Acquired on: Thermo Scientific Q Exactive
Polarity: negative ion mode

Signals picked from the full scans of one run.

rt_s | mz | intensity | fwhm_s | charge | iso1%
312 | 214.145 | 7.6e4 | 23 | - | -
312 | 352.122 | 7.5e4 | 5 | - | -
312 | 228.084 | 9.2e4 | 5 | - | -
313 | 228.160 | 2.0e5 | 14 | - | -
313 | 170.082 | 4.8e4 | 47 | - | -
314 | 198.075 | 2.6e5 | 23 | - | -
314 | 292.034 | 7.4e4 | 15 | - | -
315 | 117.069 | 1.0e5 | 33 | - | -
315 | 207.990 | 7.6e4 | 45 | - | -
315 | 197.808 | 5.7e4 | 9 | - | -
315 | 176.984 | 4.9e4 | 35 | - | -
315 | 182.921 | 7.9e4 | 9 | - | -
315 | 162.839 | 4.5e4 | 10 | - | -
316 | 195.811 | 5.0e4 | 8 | - | -
317 | 116.112 | 1.9e5 | 14 | - | -
317 | 134.895 | 1.0e5 | 17 | - | -
317 | 76.012 | 5.9e4 | 45 | - | -
317 | 183.066 | 5.5e4 | 18 | - | -
317 | 165.040 | 8.1e4 | 5 | - | -
317 | 212.835 | 8.0e4 | 27 | - | -
317 | 143.915 | 7.6e4 | 14 | - | -
318 | 209.949 | 1.7e5 | 10 | - | -
318 | 122.025 | 1.2e5 | 8 | - | -
318 | 106.025 | 9.5e4 | 9 | - | -
318 | 187.861 | 8.2e4 | 12 | - | -
318 | 273.000 | 7.8e4 | 40 | - | -
318 | 157.871 | 6.7e4 | 32 | - | -
318 | 246.003 | 5.9e4 | 14 | - | -
318 | 180.923 | 2.5e5 | 20 | - | -
318 | 118.993 | 2.1e5 | 24 | - | -
318 | 79.957 | 1.9e5 | 41 | - | -
318 | 140.963 | 1.6e5 | 19 | - | -
318 | 106.986 | 1.3e5 | 50 | - | -
318 | 189.858 | 6.5e4 | 9 | - | -
318 | 243.160 | 5.8e4 | 46 | - | -
318 | 310.996 | 5.6e4 | 9 | - | -
319 | 182.921 | 8.5e4 | 18 | - | -
319 | 418.000 | 8.4e4 | 9 | - | -
319 | 84.028 | 8.1e4 | 23 | - | -
319 | 224.803 | 7.3e4 | 33 | - | -
319 | 247.843 | 6.4e4 | 24 | - | -
319 | 245.845 | 6.1e4 | 25 | - | -
319 | 248.977 | 6.0e4 | 34 | - | -
319 | 236.879 | 4.9e4 | 25 | - | -
320 | 146.908 | 2.9e5 | 49 | - | -
320 | 171.958 | 1.5e5 | 22 | - | -
320 | 123.962 | 1.0e5 | 15 | - | -
320 | 99.926 | 7.6e4 | 19 | - | -
320 | 214.880 | 6.9e4 | 9 | - | -
320 | 117.056 | 1.9e5 | 76 | - | -
320 | 124.905 | 1.0e5 | 30 | - | -
320 | 164.928 | 7.2e4 | 27 | - | -
321 | 155.874 | 2.9e5 | 36 | - | -
321 | 178.815 | 4.7e4 | 19 | - | -
321 | 143.021 | 1.7e5 | 50 | - | -
321 | 148.906 | 1.4e5 | 40 | - | -
321 | 157.872 | 1.2e5 | 31 | - | -
322 | 236.971 | 3.8e5 | 47 | - | -
322 | 206.010 | 3.5e5 | 23 | - | -
322 | 254.981 | 3.4e5 | 21 | 1 | 9
322 | 141.071 | 1.6e5 | 9 | - | -
322 | 174.992 | 1.4e5 | 42 | - | -
322 | 183.898 | 1.2e5 | 20 | - | -
322 | 223.798 | 8.0e4 | 26 | - | -
322 | 288.013 | 7.5e4 | 11 | - | -
322 | 202.026 | 5.5e4 | 41 | - | -
322 | 154.942 | 5.3e4 | 46 | - | -
322 | 134.866 | 1.7e5 | 5 | - | -
322 | 122.025 | 1.0e5 | 10 | - | -
322 | 173.956 | 6.1e4 | 25 | - | -
322 | 235.953 | 4.5e4 | 13 | - | -
322 | 159.869 | 4.4e4 | 35 | - | -
323 | 129.039 | 8.6e4 | 19 | - | -
324 | 326.053 | 5.6e4 | 8 | - | -
324 | 119.076 | 2.1e5 | 14 | - | -
324 | 141.070 | 1.5e5 | 13 | - | -
324 | 116.973 | 1.1e5 | 44 | - | -
324 | 123.946 | 6.8e4 | 22 | - | -
324 | 125.945 | 5.2e4 | 21 | - | -
325 | 105.955 | 2.4e5 | 24 | - | -
325 | 127.001 | 1.2e5 | 48 | - | -
326 | 304.071 | 4.1e5 | 9 | 1 | 9
326 | 237.091 | 2.0e5 | 13 | - | -
326 | 123.858 | 6.7e4 | 29 | - | -
326 | 139.903 | 5.3e4 | 16 | - | -
327 | 308.099 | 9.2e4 | 10 | - | -
327 | 296.135 | 6.8e4 | 11 | - | -
327 | 235.979 | 6.3e4 | 47 | - | -
327 | 117.004 | 5.8e4 | 33 | - | -
327 | 314.946 | 2.9e5 | 44 | - | -
327 | 238.969 | 5.9e4 | 43 | - | -
328 | 138.860 | 2.0e5 | 25 | - | -
328 | 214.833 | 6.1e4 | 32 | - | -
328 | 105.019 | 1.1e5 | 20 | - | -
329 | 136.862 | 2.4e5 | 27 | - | -
329 | 245.027 | 5.8e4 | 26 | - | -
329 | 261.047 | 4.8e4 | 4 | - | -
329 | 242.172 | 1.2e5 | 7 | - | -
329 | 195.077 | 9.3e4 | 6 | - | -
329 | 146.046 | 9.0e4 | 19 | - | -
329 | 179.132 | 8.4e4 | 7 | - | -
330 | 218.033 | 1.1e5 | 23 | - | -
330 | 232.975 | 6.0e4 | 45 | - | -
330 | 239.195 | 5.3e4 | 6 | - | -
330 | 225.796 | 5.3e4 | 26 | - | -
330 | 158.909 | 4.7e4 | 35 | - | -
330 | 185.896 | 4.5e4 | 12 | - | -
331 | 261.059 | 1.9e5 | 26 | - | -
331 | 72.993 | 2.6e5 | 31 | - | -
331 | 241.930 | 1.5e5 | 10 | - | -
331 | 140.963 | 1.5e5 | 17 | - | -
331 | 137.905 | 1.3e5 | 19 | - | -
331 | 441.122 | 7.5e4 | 24 | - | -
332 | 118.993 | 2.3e5 | 12 | - | -
332 | 156.912 | 1.7e5 | 29 | - | -
332 | 159.887 | 1.2e5 | 12 | - | -
332 | 135.045 | 1.1e5 | 3 | - | -
332 | 221.800 | 1.1e5 | 25 | - | -
332 | 283.030 | 8.3e4 | 29 | - | -
332 | 158.911 | 6.4e4 | 29 | - | -
332 | 85.974 | 4.9e4 | 62 | - | -
332 | 243.049 | 1.1e5 | 26 | - | -
332 | 163.908 | 8.1e4 | 25 | - | -
332 | 128.939 | 5.2e4 | 33 | - | -
332 | 88.997 | 4.8e4 | 16 | - | -
333 | 360.071 | 1.7e5 | 12 | - | -
333 | 150.921 | 7.6e4 | 23 | - | -
333 | 110.036 | 4.8e4 | 40 | - | -
333 | 129.019 | 2.9e5 | 26 | - | -
333 | 178.979 | 1.2e5 | 8 | - | -
333 | 107.994 | 1.1e5 | 43 | - | -
333 | 238.958 | 7.2e4 | 8 | - | -
333 | 112.923 | 6.5e4 | 28 | - | -
333 | 343.062 | 4.6e4 | 28 | - | -
334 | 122.025 | 9.6e4 | 15 | - | -
334 | 403.083 | 8.2e4 | 25 | - | -
334 | 89.926 | 7.5e4 | 27 | - | -
335 | 241.081 | 2.1e5 | 21 | - | -
335 | 105.019 | 2.1e5 | 6 | - | -
335 | 158.939 | 1.7e5 | 45 | - | -
335 | 213.015 | 4.5e4 | 33 | - | -
335 | 201.038 | 1.5e5 | 26 | - | -
335 | 153.017 | 1.3e5 | 27 | - | -
335 | 106.025 | 9.6e4 | 7 | - | -
335 | 299.006 | 7.6e4 | 26 | - | -
335 | 123.946 | 5.5e4 | 12 | - | -
335 | 361.124 | 5.3e4 | 23 | - | -
335 | 305.023 | 4.8e4 | 24 | - | -
335 | 116.112 | 4.8e4 | 11 | - | -
336 | 134.866 | 4.5e5 | 7 | - | -
336 | 112.999 | 1.2e5 | 54 | - | -
336 | 135.045 | 1.1e5 | 3 | - | -
337 | 141.071 | 1.2e5 | 16 | - | -
337 | 264.072 | 1.0e5 | 15 | - | -
337 | 97.029 | 6.5e4 | 32 | - | -
337 | 72.017 | 6.2e4 | 24 | - | -
337 | 96.962 | 6.1e4 | 13 | - | -
338 | 321.080 | 3.6e5 | 24 | - | -
338 | 105.019 | 2.5e5 | 3 | - | -
338 | 114.056 | 1.6e5 | 19 | - | -
338 | 95.014 | 1.4e5 | 22 | - | -
338 | 517.107 | 1.2e5 | 12 | - | -
338 | 419.141 | 8.1e4 | 17 | - | -
338 | 166.984 | 4.6e4 | 53 | - | -
338 | 119.077 | 2.3e5 | 9 | - | -
339 | 223.046 | 8.5e4 | 22 | - | -
339 | 96.962 | 5.2e4 | 9 | - | -
339 | 244.056 | 4.6e5 | 26 | 1 | 8
339 | 149.045 | 3.8e5 | 22 | - | -
339 | 84.009 | 2.5e5 | 111 | - | -
339 | 162.049 | 1.3e5 | 19 | - | -
339 | 125.024 | 1.2e5 | 22 | - | -
339 | 106.024 | 9.6e4 | 8 | - | -
339 | 89.051 | 5.3e4 | 11 | - | -
340 | 85.029 | 3.2e5 | 25 | - | -
340 | 225.061 | 1.1e5 | 22 | - | -
340 | 135.045 | 1.1e5 | 4 | - | -
340 | 205.052 | 9.9e4 | 19 | - | -
340 | 248.973 | 8.5e4 | 33 | - | -
340 | 264.100 | 5.7e4 | 9 | - | -
340 | 191.020 | 1.4e5 | 27 | - | -
340 | 231.098 | 5.2e4 | 10 | - | -
340 | 322.083 | 4.6e4 | 24 | - | -
340 | 92.025 | 4.4e4 | 112 | - | -
341 | 281.108 | 4.1e5 | 8 | 1 | 15
341 | 144.038 | 6.8e4 | 21 | - | -
342 | 263.097 | 4.7e5 | 8 | - | -
342 | 105.019 | 3.4e5 | 5 | - | -
342 | 187.072 | 2.5e5 | 12 | - | -
342 | 181.060 | 2.4e5 | 20 | - | -
342 | 83.014 | 5.3e4 | 19 | - | -
342 | 91.029 | 4.6e4 | 32 | - | -
342 | 366.109 | 4.9e5 | 23 | - | -
342 | 135.045 | 1.1e5 | 5 | - | -
342 | 133.051 | 7.9e4 | 44 | - | -
343 | 547.168 | 2.4e5 | 21 | 1 | 26
343 | 118.994 | 2.3e5 | 17 | - | -
343 | 241.931 | 1.6e5 | 10 | - | -
343 | 178.979 | 1.4e5 | 10 | - | -
343 | 140.963 | 1.1e5 | 10 | - | -
